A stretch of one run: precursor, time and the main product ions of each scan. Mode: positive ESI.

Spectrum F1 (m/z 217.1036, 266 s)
big peaks: m/z 195.0367,202.0731,215.0725

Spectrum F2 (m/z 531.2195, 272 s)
big peaks: m/z 130.0694,175.0388,232.0650,236.1548,253.0202,271.0767,271.0866,272.0926,277.1460,283.0585,289.0928,290.1000,292.2263,310.1829,318.0952,388.1546,389.1316,396.8015,399.9716,529.4706
mid-size peaks: m/z 216.8917,241.2872,288.0800,290.0088,291.2133,364.8848,381.0274
small peaks: m/z 295.7344

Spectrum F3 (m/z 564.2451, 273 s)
big peaks: m/z 135.0580,136.0358,162.0558,163.0600,164.0315,190.0449,212.0851,213.0979,225.0931,233.1183,235.1222,250.0750,255.0631,283.1034,292.1140,303.0749,309.0666,343.8421,351.9497,365.2309,384.8560,399.0885,404.4262,416.2794,419.1920,429.1197,437.2305,478.1960

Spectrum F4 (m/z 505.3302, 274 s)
big peaks: m/z 505.3364
mid-size peaks: m/z 147.1122,210.8869,211.1500,243.1645,272.0242,276.8546,297.9154,320.1006,341.2342,343.8939,359.8989,362.8804,375.2955,422.4176,426.0538,468.8586
small peaks: m/z 240.8732,280.8729,329.9211

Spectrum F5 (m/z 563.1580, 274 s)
big peaks: m/z 110.0619,136.0405,139.1291,149.0667,162.0557,163.0847,164.9326,170.0533,188.0676,190.0517,210.0899,211.0835,218.0457,252.0651,256.0772,257.0697,258.0951,266.0793,283.0962,284.0943,286.0804,303.0837,327.0857,376.8703,385.9698,415.0784,442.8503,502.2062

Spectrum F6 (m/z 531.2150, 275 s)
big peaks: m/z 271.0891,289.0967,317.1059,356.0167
mid-size peaks: m/z 120.9972,127.1264,159.0534,184.0039,227.9300,229.9175,231.0960,232.0774,243.8635,261.1032,265.0675,267.9366,269.1923,272.0901,287.0981,288.0972,290.1002,300.8945,303.0804,333.8699,360.8512,388.1668,411.8370
small peaks: m/z 268.0212

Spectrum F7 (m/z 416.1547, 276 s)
big peaks: m/z 246.1376,256.1070,268.0571,272.1065,273.1033,274.1086,323.8650
mid-size peaks: m/z 136.8636,137.0873,162.0646,167.0585,217.0854,234.9088,241.9248,245.1034,255.0824,259.9082,271.0881,275.3434,284.9438,336.8623,347.0385

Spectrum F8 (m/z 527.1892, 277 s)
big peaks: m/z 231.7684,287.0812,288.0844
mid-size peaks: m/z 115.9627,181.0890,270.9293,271.0905,273.1075,285.0616,286.1043,286.8825,289.1028,308.8598,313.0659,314.0725,317.9077,330.8911,342.2539,352.9554,356.1559,384.8919,385.1574,387.7789,422.1932,430.7961,442.8970,461.1724,524.1678

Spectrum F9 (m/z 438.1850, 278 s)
big peaks: m/z 101.0343,140.1053,150.0308,190.1233,198.0616,205.0891,237.0339,270.0946,300.9569,341.0884,342.0919,370.9709,379.3439,386.0486,438.1903
mid-size peaks: m/z 161.0174,164.1873,208.0412,241.8290,252.9605,254.9110,326.9170,425.0731,432.7812
small peaks: m/z 382.8563

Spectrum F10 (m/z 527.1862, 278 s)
big peaks: m/z 287.0817
mid-size peaks: m/z 156.1402,205.0861,235.0158,248.0432,249.0630,257.0765,260.0882,271.0760,286.9297,287.0444,288.0811,289.0864,313.0663,372.0530,385.1458,394.1504,402.1407,404.0668,412.1807,437.3770,439.2062,457.2103,458.1896,460.1777,460.2112,492.2214,507.4883

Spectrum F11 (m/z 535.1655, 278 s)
big peaks: m/z 152.0684,152.9878,154.8719,162.0533,163.0620,166.0518,192.0327,197.0908,211.0783,214.0989,227.1079,228.0715,250.0660,250.1006,255.0954,255.9448,256.0757,257.0701,283.0959,285.1389,286.0799,294.0090,307.2006,416.9342,438.1973,472.1644,508.1745,509.1396

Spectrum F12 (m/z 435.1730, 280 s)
big peaks: m/z 107.0489,135.0604,138.1256,140.1107,159.0799,163.0797,166.1158,167.1321,168.1356,175.0785,184.1335,185.1721,194.0595,204.7727,205.0841,214.0746,214.1337,231.0992,232.0958,233.1034,235.1194,236.1367,244.0935,250.0789,276.1234,289.0891,362.0886,370.2053

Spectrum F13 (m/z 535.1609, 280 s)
big peaks: m/z 99.0158,101.0442,110.0557,144.0396,162.0539,166.0551,166.1249,190.0558,193.0516,195.0812,231.1203,237.1195,240.0788,241.0526,243.0840,250.0973,256.0734,267.0869,274.1096,283.1016,309.0905,328.1125,341.0917,440.1580,459.1270,490.1686,490.2712,533.2976

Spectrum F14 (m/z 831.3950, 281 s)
big peaks: m/z 140.1075,167.1312,194.1179,205.0865,231.1026,370.2019,371.2051
mid-size peaks: m/z 112.1133,138.1275,141.1118,166.1210,184.1320,206.0878,232.1063,259.0954,276.1246,398.1982,399.2011,416.2073,417.2085
small peaks: m/z 95.0832,124.0869,139.1289,168.1414,195.1208,288.1268,372.2055,418.2160

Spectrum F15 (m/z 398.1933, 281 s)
big peaks: m/z 141.1105,167.1305,179.0376,194.1149,203.0628,231.0990,255.0918,268.9832,273.1020,313.2085
mid-size peaks: m/z 140.1028,159.0822,163.0923,164.9275,165.9849,205.0831,230.0925,276.1232,363.2520

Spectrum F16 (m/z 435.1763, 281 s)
big peaks: m/z 140.1070,205.0849,231.0996,232.0918,250.0751,370.2012
mid-size peaks: m/z 101.1142,112.1128,138.0920,152.1099,167.1307,175.0468,184.1307,189.0707,189.0926,190.1258,191.1233,196.0635,197.0440,233.0667,235.1253,252.0872,259.1001,267.1095,270.1015,286.0972,287.0998,371.2042

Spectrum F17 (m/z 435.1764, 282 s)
big peaks: m/z 109.0507,122.0964,140.1109,141.1129,167.1292,194.1180,196.0619,205.0855,231.1004,232.0853,273.1073
mid-size peaks: m/z 131.0519,158.0483,165.9964,187.0754,188.0875,190.1186,197.0396,204.9491,206.0505,226.0736,250.0769,259.0904,270.1086,288.1157,327.0712,354.2498,371.2348

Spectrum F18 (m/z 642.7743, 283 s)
big peaks: m/z 97.0490,112.1114,116.0569,124.0793,129.9832,137.0965,171.0462,194.1398,206.0619,209.0037,224.1475,231.1047,252.0890,273.0977,365.0826,370.1975,398.1825,427.7068,428.1268,430.1595,454.1540,473.1780,479.6945,490.1650,490.1986,537.1696,553.1786,629.2734

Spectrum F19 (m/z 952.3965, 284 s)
big peaks: m/z 440.1623,537.2101,538.2170,539.2171
mid-size peaks: m/z 322.8734,333.0374,340.0991,341.1006,375.1413,390.3695,394.1537,395.1628,422.2335,423.1454,437.7968,476.1528,481.3700,486.4795,534.2137,534.7046,558.1951,559.1865,560.2038,563.1992,578.6164,585.1362,622.6904,735.1224

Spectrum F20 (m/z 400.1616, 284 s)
big peaks: m/z 147.0807,227.0443,230.0955,256.0909,266.0404,271.0927,272.0932,273.1009,308.0554,348.1255
mid-size peaks: m/z 130.0263,139.0751,205.0860,217.0941,236.0632,243.0931,245.0770,245.0988,246.1063,251.8597,255.1013,273.0395,273.8590,274.1122,303.1877,368.1314,389.2849,391.4044

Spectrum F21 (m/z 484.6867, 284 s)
big peaks: m/z 193.0570,199.7793,201.0190,204.0839,246.1000,250.1726,266.1605,271.0825,273.1059,286.0433,292.9073,301.1006,332.0828,337.0630,346.8567,347.0643,371.2157,372.1021,375.0835,381.1014,390.0746,392.0860,396.9999,400.0634,410.1461,411.0818,474.1311,475.2846

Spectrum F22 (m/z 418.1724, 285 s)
big peaks: m/z 273.1034
mid-size peaks: m/z 205.0866,245.1096,246.0944,255.0900,256.0987,274.1048
small peaks: m/z 95.0891,120.1187,125.0302,136.0105,140.1066,146.0760,154.9362,159.0796,165.9388,167.0586,185.0840,191.0739,203.0742,224.8903,228.0773,231.0988,231.1092,247.0981,252.2328,258.0804,271.0854

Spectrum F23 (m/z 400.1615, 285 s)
big peaks: m/z 245.1083,273.1042
mid-size peaks: m/z 128.0436,169.0712,180.1687,228.0893,230.0866,247.0910,255.0984,256.8817,257.1242,258.0733,266.1283,271.0796,271.1192,273.8955,274.1098,285.1052,290.0261,290.7281,295.0711,301.0914,356.0844
small peaks: m/z 157.0192,273.0562,274.3206,279.8101

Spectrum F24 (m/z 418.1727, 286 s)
big peaks: m/z 273.1025
mid-size peaks: m/z 130.0265,204.0784,205.0857,245.1071,256.1018,257.1078,271.0941,274.1068
small peaks: m/z 111.1044,140.1100,167.1371,178.0963,179.9471,185.7739,203.1072,206.0921,237.2545,243.9444,244.0781,247.0992,254.8792,255.0946,259.0876,272.0997,273.2339,275.0995,295.1054

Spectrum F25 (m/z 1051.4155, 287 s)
big peaks: m/z 537.2117,538.2177
mid-size peaks: m/z 138.0491,226.8617,301.1053,341.0854,372.1656,393.9171,394.1523,395.1473,440.1622,441.1584,450.0082,467.5585,511.2164,534.1991,534.2313,539.2139,638.1776,839.1891
small peaks: m/z 360.2052,401.1553,439.4313,446.5317,539.2683,557.2125,559.1942,593.1819

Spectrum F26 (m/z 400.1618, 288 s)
big peaks: m/z 273.1043,274.1054,322.9919
mid-size peaks: m/z 125.0591,138.0515,155.0527,175.1471,181.0167,193.0600,205.1604,206.9861,232.0806,245.1022,246.0847,247.1412,252.8845,255.0953,256.0244,256.0945,268.9378,271.0958,279.0117,321.0489,327.0465,346.7385,355.1200,375.0724,379.3981

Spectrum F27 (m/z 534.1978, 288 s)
big peaks: m/z 273.1053,341.0916,394.1545,440.1591
mid-size peaks: m/z 116.0699,138.0521,162.0544,237.1213,256.0718,274.1061,279.3210,283.0939,284.0978,295.0906,311.0464,313.0645,323.0775,327.0707,328.1082,340.1057,342.0900,372.1753,374.0959,375.0881,392.0899,395.1584,441.1629,509.2178

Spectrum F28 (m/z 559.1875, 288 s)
big peaks: m/z 160.0357,221.0803,250.1793,259.1071,298.0979,301.0950,318.7279,323.2029,362.0821,366.7889,370.4075,372.1525,383.6784,402.3402,439.3897,492.1375,492.2109,495.9331,515.2339,553.1633,559.1914
mid-size peaks: m/z 175.1102,218.0926,305.1284,319.0833,331.0033,333.0560,511.1858

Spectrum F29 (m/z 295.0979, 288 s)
big peaks: m/z 104.9568,124.0108,126.0248,130.0338,136.0079,154.0158,163.0696,164.0445,171.9300,172.0280,176.0306,198.0784,200.0413,202.0348,203.0789,210.0758,217.0938,222.0431,228.0804,231.0847,237.0768,245.1117,246.0956,247.0870,255.0858,273.1038,281.0801,284.0712

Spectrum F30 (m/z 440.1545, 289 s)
big peaks: m/z 109.1036,257.1115,341.0918,342.0925
mid-size peaks: m/z 151.0124,213.2028,218.9311,245.1022,251.1845,258.0954,272.2642,273.1023,275.2242,297.1055,306.0330,311.1235,315.0432,321.1665,326.0717,329.0327,337.0707,337.0963,340.1031,340.9810,341.2236,343.0975,401.1713,440.1541

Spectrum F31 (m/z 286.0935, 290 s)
big peaks: m/z 105.9952,110.9764,118.0878,146.0087,161.0957,180.0086,180.1020,189.0052,221.0092,244.0999,245.1037,246.0925,248.0901,271.0767,271.2373,273.0990,275.9681,281.0767
mid-size peaks: m/z 256.1104

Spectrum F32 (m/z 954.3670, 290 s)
big peaks: m/z 440.1656,441.1443,537.2112,538.2158
mid-size peaks: m/z 248.1027,255.0699,271.0885,309.3112,341.0837,394.1560,395.1451,400.1554,423.1618,442.1432,456.0916,509.2131,511.2344,514.8454,529.2501,539.2105,541.2327,553.1747,559.1898,559.2816,691.2305,694.1063,713.9676,827.0190

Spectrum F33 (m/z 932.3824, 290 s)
big peaks: m/z 116.0712,273.1044,274.1021,301.1011,372.1726,373.1788,400.1612,559.1962
mid-size peaks: m/z 117.0716,117.8673,168.9237,192.1595,245.1178,263.1270,271.0902,273.0628,275.1190,296.3170,299.0883,374.1825,401.1693,417.1732,429.1245,481.6500,551.3178,553.1653,593.1374,630.1483

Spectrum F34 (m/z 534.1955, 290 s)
big peaks: m/z 146.0602,162.0556,174.0849,186.0571,204.0648,211.0764,273.1020,284.1004,341.0917,394.1537,440.1586
mid-size peaks: m/z 147.0606,159.0736,170.0601,175.0876,184.0737,201.1010,205.0671,215.0797,229.0986,230.1062,240.0725,255.1013,274.1064,283.0975,372.1687,395.1535,441.1558

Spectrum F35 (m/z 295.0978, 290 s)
big peaks: m/z 109.9911,111.0163,114.9212,124.0108,132.0405,134.9240,136.0082,142.0129,142.1220,152.0144,154.0244,172.0223,179.0538,197.0544,217.0988,218.0965,222.1439,227.0746,246.0941,247.0931,253.0870,254.0886,255.0921,256.1008,260.1009,273.1012,274.1060,275.1124

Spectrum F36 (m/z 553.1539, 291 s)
big peaks: m/z 113.9077,155.0426,159.0724,162.0924,165.0426,166.0499,174.0817,181.0477,182.0569,197.0670,198.0765,203.1098,206.0748,214.9178,227.0593,243.0731,251.7397,254.1039,255.1014,263.1042,264.1026,273.0955,297.0837,299.1190,351.0890,352.0880,455.1055,553.1617

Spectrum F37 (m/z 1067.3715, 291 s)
big peaks: m/z 537.2115
mid-size peaks: m/z 134.0307,227.2633,230.1042,260.7944,271.0993,283.1022,341.0877,392.1057,422.1424,440.1583,486.1691,503.7060,513.0851,534.0743,534.2072,534.7000,535.1931,536.1952,538.2082,538.2681,539.2189,550.7145,553.1881,571.1899,575.1268,606.1342,796.9609

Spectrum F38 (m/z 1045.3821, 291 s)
big peaks: m/z 116.0703,273.1036,274.1052,372.1706,373.1795,400.1611,513.2103
mid-size peaks: m/z 117.0819,144.9835,180.0297,184.1550,221.0918,247.1033,250.1758,271.0892,272.0892,272.1194,301.1026,313.8217,363.7681,372.2257,401.1691,515.2424,531.2310,534.9210,554.1570,730.5696,900.2010

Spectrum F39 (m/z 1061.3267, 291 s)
big peaks: m/z 146.0593,204.0667,221.0921,283.0986,485.1697,486.1731,531.1756,532.1813
mid-size peaks: m/z 158.0609,175.0884,184.0727,186.0546,186.0869,187.0902,201.1005,202.1069,205.0752,229.0988,230.1039,231.1201,247.1109,256.0707,275.0984,284.1010,321.0948,338.1089,513.1646,537.2155

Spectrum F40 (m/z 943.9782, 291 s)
big peaks: m/z 250.1803,265.0576,271.0877,272.0956,273.0968,301.0965,321.0699,370.1919,371.2043,416.1617,424.0719,432.1623,486.1810,539.0858,578.1330,680.7311,684.6626,714.5892,760.0508
mid-size peaks: m/z 283.0955,414.1382,428.8891,466.0744,510.2173,513.2294,571.1387,575.1628,578.0325

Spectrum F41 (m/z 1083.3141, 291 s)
big peaks: m/z 553.1580,554.1600
mid-size peaks: m/z 152.0388,166.0515,197.0706,243.0722,254.1056,256.0974,263.1012,297.0846,298.0894,351.0832,485.1785,532.1877,535.1863,536.1989,555.1660,556.1667,557.1837,559.1821,569.1309,571.1933,575.1364
small peaks: m/z 193.2175,286.1039,423.8956,446.1191,525.7449

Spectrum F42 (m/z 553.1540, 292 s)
big peaks: m/z 155.0347,159.0665,160.0715,166.0477,181.0476,197.0694,198.0529,206.0799,226.0478,230.1088,231.0426,244.0807,254.1091,255.0914,283.0957,297.0820,299.0941,351.0821,485.1874,553.1540
mid-size peaks: m/z 120.8942,146.0598,176.2021,182.0579,225.0400,263.1031,352.0914,535.1996

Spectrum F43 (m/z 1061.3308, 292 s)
big peaks: m/z 146.0612,175.0841,201.1027,204.0661,230.1054,247.1069,283.0965,485.1726,486.1727,531.1755,532.1819
mid-size peaks: m/z 162.0562,176.0892,186.0562,203.1182,221.0906,229.0975,248.1108,256.0750,257.0783,284.1008,328.1240,338.1016,414.1377,487.1756,513.1657,535.2124,537.2099

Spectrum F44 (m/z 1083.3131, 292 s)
big peaks: m/z 553.1575,554.1583
mid-size peaks: m/z 147.0694,166.0501,181.0517,197.0724,226.0485,230.1024,243.0743,255.0945,263.1003,294.0154,297.0999,299.1005,351.0855,485.1763,531.1731,535.1949,536.1951,537.1941,555.1695,569.1189
small peaks: m/z 213.0486,254.1039,255.2508,275.1088,283.0835,1081.2852

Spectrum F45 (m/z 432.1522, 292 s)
big peaks: m/z 232.0766,260.0709,261.0749,271.0871,287.0793,288.0869,299.0833,368.1469,369.1347,414.1547
mid-size peaks: m/z 134.1482,174.1421,187.9121,214.9965,223.7961,233.0941,247.2692,249.1663,272.0906,274.0830,288.2693,289.1046,302.0901,305.0903,315.0788,333.0859,340.1321,415.1478

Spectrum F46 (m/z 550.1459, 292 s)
big peaks: m/z 146.0581,155.0326,159.0685,175.0833,181.0501,197.0691,203.1155,204.0652,206.0757,213.0327,218.0159,225.0398,226.0506,231.0450,243.0762,247.1116,249.0544,254.1016,255.0971,263.1008,271.0908,283.0969,284.0998,351.0875,369.0881,485.1747,487.1179,535.1962

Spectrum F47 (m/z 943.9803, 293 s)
big peaks: m/z 165.0605,271.0861,272.0978,322.0621,416.1614,417.1625
mid-size peaks: m/z 134.8615,202.0984,256.0941,273.1049,274.0896,283.0988,370.1887,418.1577,465.0313,472.9920,478.1135,513.2023,518.9218,553.1038,554.0966,562.1370,569.1188,570.1877,575.1354,575.1468,576.1470,727.6085

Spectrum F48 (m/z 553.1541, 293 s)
big peaks: m/z 132.0381,146.0808,159.0695,175.0829,181.0520,182.0553,197.0662,198.0733,204.0647,206.0784,211.0836,213.0345,221.1041,226.0504,226.0798,243.0734,254.1038,263.1028,271.0857,283.1002,299.0988,301.0603,351.0724,487.1113,517.1950,535.1929,536.2079,553.1567

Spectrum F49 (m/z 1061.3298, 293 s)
big peaks: m/z 146.0614,204.0654,229.0970,230.1054,247.1078,283.0986,485.1708,486.1774,531.1754
mid-size peaks: m/z 134.0584,158.0660,162.0543,162.0888,174.0883,175.0877,184.0806,186.0545,201.1018,205.0706,221.0892,256.0710,257.0861,284.0979,328.1278,398.1288,513.1668,514.1747,532.1793

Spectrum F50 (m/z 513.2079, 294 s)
big peaks: m/z 271.0874
mid-size peaks: m/z 272.0902,273.1032,299.0804
small peaks: m/z 108.8771,245.1176,270.1925,274.1051,356.9975

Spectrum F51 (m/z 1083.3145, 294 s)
big peaks: m/z 553.1578,554.1666
mid-size peaks: m/z 103.0084,204.0641,221.0961,230.1077,243.0759,247.1129,254.0969,263.0983,265.0643,271.0975,279.0547,298.1045,299.1035,351.0827,352.0719,385.9818,420.1750,442.1555,518.1970,535.1905,536.2037,554.4202,555.1626,571.1835,581.1378,588.1389

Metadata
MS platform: maXis
Study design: Spectral library of NIH Natural Product Library compounds, each acquired as a single pure compound at 10 µM in methanol by LC-MS/MS. There is no biological comparison; the runs serve as reference spectra.
Material: natural product library compound MLS001140855
Run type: standard
Method: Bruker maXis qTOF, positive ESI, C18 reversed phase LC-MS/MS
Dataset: NIH Natural Products Library
Repository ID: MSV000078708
